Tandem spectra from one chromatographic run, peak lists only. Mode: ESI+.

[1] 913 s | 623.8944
{587.740(8.9) 565.522(8.3) 547.337(31.8) 547.052(4.1) 543.366(11.8) 541.647(7.8) 529.397(7.2) 520.350(19.5) 519.284(10.2) 500.272(7.9) 478.321(6.9) 453.084(5.4) 449.147(9.9) 435.178(4.6) 425.053(6.4) 396.305(11.0) 395.021(5.2) 368.162(24.9) 367.866(13.1) 367.053(100.0) 296.990(13.6) 294.053(10.8)}

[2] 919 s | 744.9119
{742.534(6.7) 724.586(4.1) 665.362(9.6) 664.347(100.0) 663.353(85.3) 607.327(10.0) 463.147(4.6) 367.022(4.7)}

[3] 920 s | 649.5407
{647.371(51.3) 633.334(52.4) 631.398(44.4) 630.560(39.7) 630.366(31.5) 569.434(20.4) 568.141(47.4) 567.279(72.8) 566.286(100.0) 566.089(33.4) 565.554(14.5) 481.281(18.8) 443.209(20.8) 391.991(34.2) 391.022(20.5) 385.178(15.0) 367.248(14.4) 367.058(33.4) 350.991(18.2) 323.990(20.2) 299.115(16.1) 269.161(52.5)}

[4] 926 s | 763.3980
{683.502(6.3) 683.238(10.3) 682.325(41.6) 681.380(100.0) 561.151(7.8) 549.227(9.8) 548.215(29.1) 547.232(73.3) 531.203(9.4) 530.228(36.0) 529.263(83.7) 414.172(6.8) 413.169(25.3) 397.065(4.7)}

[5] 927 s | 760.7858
{682.307(35.9) 681.392(99.0) 561.196(4.3) 548.207(14.8) 547.275(67.0) 546.249(4.5) 545.299(9.5) 530.258(34.0) 529.264(100.0) 414.120(10.4) 413.104(35.1)}

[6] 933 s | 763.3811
{761.526(52.4) 743.576(19.7) 730.616(15.0) 687.655(17.2) 683.044(15.8) 682.340(100.0) 681.961(41.9) 681.679(15.2) 664.365(22.0) 663.415(19.8) 649.832(12.8) 547.835(18.5) 531.181(17.4) 530.187(87.5) 529.258(44.9) 480.740(13.5) 414.147(14.9) 412.866(21.7) 404.116(13.5) 312.991(14.6) 284.209(16.8) 254.978(16.9)}

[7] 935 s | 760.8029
{714.180(11.1) 682.326(59.7) 681.550(45.4) 681.314(92.0) 681.042(54.8) 680.433(17.4) 677.391(34.2) 663.389(16.6) 623.397(10.3) 561.337(29.2) 560.553(12.1) 548.136(44.6) 547.274(76.2) 543.251(10.4) 530.193(47.0) 529.208(100.0) 513.303(14.4) 505.242(10.6) 413.101(50.6) 391.014(21.4) 278.772(11.0) 250.867(11.7)}

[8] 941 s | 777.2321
{775.453(42.2) 760.349(42.2) 759.459(24.9) 739.272(32.2) 696.305(51.8) 696.041(100.0) 695.307(68.2) 687.461(33.6) 681.439(25.1) 640.178(49.4) 636.303(23.0) 593.275(70.0) 584.241(54.5) 545.022(26.5) 475.020(37.1) 421.053(28.0) 408.115(24.7) 405.147(41.9) 368.928(51.0) 365.084(32.8) 362.866(30.0) 300.897(27.8)}

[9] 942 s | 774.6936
{772.614(16.0) 729.308(16.6) 705.452(100.0) 695.377(74.6) 694.749(14.6) 694.375(17.4) 691.363(37.4) 675.491(14.8) 671.492(13.7) 663.397(18.0) 659.553(16.3) 616.522(19.1) 563.147(21.4) 504.084(15.9) 476.866(21.0) 475.119(47.5) 445.049(16.4) 418.994(35.4) 407.084(16.1) 389.053(13.8) 364.209(19.4) 362.969(18.7)}

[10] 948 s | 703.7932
{685.526(9.6) 621.315(21.2) 619.962(9.9) 615.241(11.3) 591.210(9.4) 578.211(9.9) 570.306(52.3) 569.452(29.0) 569.234(100.0) 527.241(14.7) 525.147(11.9) 460.178(17.5) 428.803(15.1) 419.842(14.2) 418.959(84.7) 415.084(14.4) 350.866(12.7) 349.992(26.6) 283.026(11.9) 262.966(26.0) 257.897(14.0) 242.865(13.8)}

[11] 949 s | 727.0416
{725.524(14.9) 683.402(6.9) 682.374(43.5) 681.365(100.0) 663.394(4.1) 561.239(8.2) 546.188(4.7) 545.266(4.0) 543.198(5.1)}

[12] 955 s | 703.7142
{687.525(23.1) 686.243(37.7) 660.929(32.4) 636.678(18.9) 603.366(25.7) 589.804(45.4) 577.209(100.0) 573.491(19.9) 569.201(45.7) 518.491(25.4) 504.085(21.0) 503.289(29.1) 495.147(81.5) 466.116(18.3) 425.178(34.1) 352.053(22.6) 349.991(40.3) 343.272(37.3) 334.084(30.6) 283.176(19.3) 282.084(21.8) 269.022(24.8)}

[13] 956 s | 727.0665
{725.371(29.4) 710.478(7.7) 708.666(7.4) 707.458(8.3) 683.307(10.7) 682.370(42.5) 681.397(100.0) 680.930(13.5) 665.147(5.0) 663.053(6.3) 562.116(8.8) 561.155(7.1) 559.183(5.9) 555.186(5.8) 546.272(4.9) 543.256(5.0) 483.303(5.5) 469.192(13.3) 413.124(4.7) 392.834(7.3) 385.429(5.7) 259.038(6.2)}

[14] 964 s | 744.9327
{742.494(7.7) 740.720(6.4) 727.688(4.0) 727.455(5.3) 665.353(13.9) 664.427(64.2) 663.388(100.0) 617.291(4.2) 616.343(6.6) 608.298(7.5) 607.285(10.6) 604.229(5.4) 603.327(4.2) 492.172(4.6) 433.046(5.9)}

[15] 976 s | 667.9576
{588.321(17.9) 587.333(100.0) 586.332(91.9)}

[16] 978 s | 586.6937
{532.344(4.7) 531.266(28.7) 530.223(100.0) 476.130(7.3) 475.097(25.4) 474.119(60.9)}

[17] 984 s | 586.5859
{541.313(10.8) 532.293(10.0) 531.225(33.3) 530.263(100.0) 476.276(4.8) 475.194(28.5) 474.113(67.7) 402.116(9.2) 366.211(5.8) 335.990(5.6) 326.210(7.2)}

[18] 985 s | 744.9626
{743.442(9.3) 741.741(4.6) 728.676(5.7) 727.595(4.7) 684.471(4.8) 676.428(5.0) 666.549(5.3) 665.379(21.5) 664.334(90.1) 663.359(100.0) 661.430(4.2) 617.250(15.9) 608.159(7.6) 607.329(18.1) 603.527(5.4) 530.375(4.2) 433.073(4.2) 405.185(7.1) 404.867(4.1) 309.101(10.3) 281.162(6.0)}

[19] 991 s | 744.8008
{727.641(4.6) 699.534(4.3) 683.552(6.0) 675.428(4.8) 665.339(18.0) 664.393(100.0) 663.395(61.5) 617.322(4.9) 610.397(7.0) 608.344(10.1) 603.459(4.4) 562.178(8.1) 481.366(4.0) 463.037(8.3) 435.209(4.7) 411.116(6.4) 340.148(8.6) 317.990(5.7) 309.126(9.3) 281.035(8.0)}

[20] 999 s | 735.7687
{617.366(10.4) 616.364(38.3) 615.367(100.0)}

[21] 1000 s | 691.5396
{689.435(6.1) 611.283(4.0) 605.678(4.5) 573.309(13.4) 572.386(33.1) 571.307(100.0) 477.212(4.1) 392.136(5.4) 311.042(5.6) 297.022(4.2)}

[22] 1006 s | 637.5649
{620.421(39.9) 619.680(59.6) 619.494(33.9) 618.499(100.0) 609.490(20.9) 578.101(36.3) 575.491(28.0) 554.365(25.0) 494.960(35.5) 474.272(37.5) 430.928(24.3) 400.304(26.6) 393.209(29.2) 383.022(16.9) 382.148(47.8) 381.117(24.8) 380.969(32.0) 380.122(47.1) 367.109(44.9) 355.147(49.9) 292.147(16.6) 230.115(16.8)}

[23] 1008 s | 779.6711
{661.405(8.9) 660.424(49.4) 659.403(100.0)}

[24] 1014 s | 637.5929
{621.397(80.5) 620.428(45.3) 618.464(41.2) 618.053(30.1) 594.678(28.6) 592.460(100.0) 579.870(46.7) 571.428(37.5) 556.337(66.4) 505.304(46.7) 469.178(33.6) 463.084(22.8) 456.929(62.0) 424.147(31.5) 411.210(29.7) 382.084(26.6) 381.007(58.5) 375.209(42.7) 333.053(30.9) 329.116(34.8) 311.115(73.5) 282.892(74.0)}

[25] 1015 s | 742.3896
{740.514(12.4) 724.631(12.0) 712.428(7.1) 710.509(6.6) 697.554(5.8) 664.307(13.4) 664.036(13.6) 663.361(100.0) 608.289(17.0) 607.366(8.5) 601.345(9.6) 599.729(6.9) 556.240(5.9) 513.272(6.6) 486.088(9.6) 483.747(6.0) 483.148(6.3) 463.159(10.5) 461.147(6.5) 413.084(6.6) 412.055(6.0) 353.165(15.8)}

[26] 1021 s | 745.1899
{728.727(71.4) 727.602(43.2) 727.391(64.1) 726.439(39.3) 703.311(42.8) 700.741(48.6) 699.360(20.0) 681.127(28.8) 667.399(19.4) 664.515(90.1) 663.466(100.0) 661.318(21.0) 616.334(23.0) 606.340(31.1) 604.119(19.6) 603.413(52.8) 556.428(18.7) 511.273(22.4) 489.157(53.8) 487.099(46.1) 366.397(18.4) 309.165(52.1)}

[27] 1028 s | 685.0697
{668.623(15.3) 667.585(61.1) 666.626(100.0) 648.558(9.2)}

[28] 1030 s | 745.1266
{728.591(24.2) 727.422(23.7) 726.869(12.6) 726.493(8.9) 725.616(14.6) 724.116(13.7) 711.428(10.4) 701.634(9.1) 665.466(23.0) 664.187(9.8) 661.460(9.5) 629.585(9.7) 617.429(20.5) 604.457(11.7) 603.441(100.0) 602.204(12.8) 551.272(11.1) 489.147(9.4) 486.068(14.0) 464.271(9.7) 463.106(15.1) 398.897(11.3)}

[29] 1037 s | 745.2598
{743.241(52.3) 729.397(44.3) 728.617(37.0) 727.272(60.8) 726.480(100.0) 700.055(38.1) 665.508(37.3) 664.710(32.1) 657.397(23.6) 651.649(34.6) 633.335(25.4) 618.337(33.0) 608.303(21.7) 605.395(56.2) 604.439(40.7) 603.466(50.5) 602.301(69.8) 527.428(30.1) 503.084(30.5) 489.121(20.5) 486.397(41.6) 472.959(29.5)}

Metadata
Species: Fungi
MS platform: amaZon X
Preparation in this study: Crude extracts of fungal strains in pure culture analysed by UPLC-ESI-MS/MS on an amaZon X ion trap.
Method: UPLC-ESI-MS/MS, amaZon X
Setting: root endosphere isolate
Material: crude extract of pure fungal culture
Data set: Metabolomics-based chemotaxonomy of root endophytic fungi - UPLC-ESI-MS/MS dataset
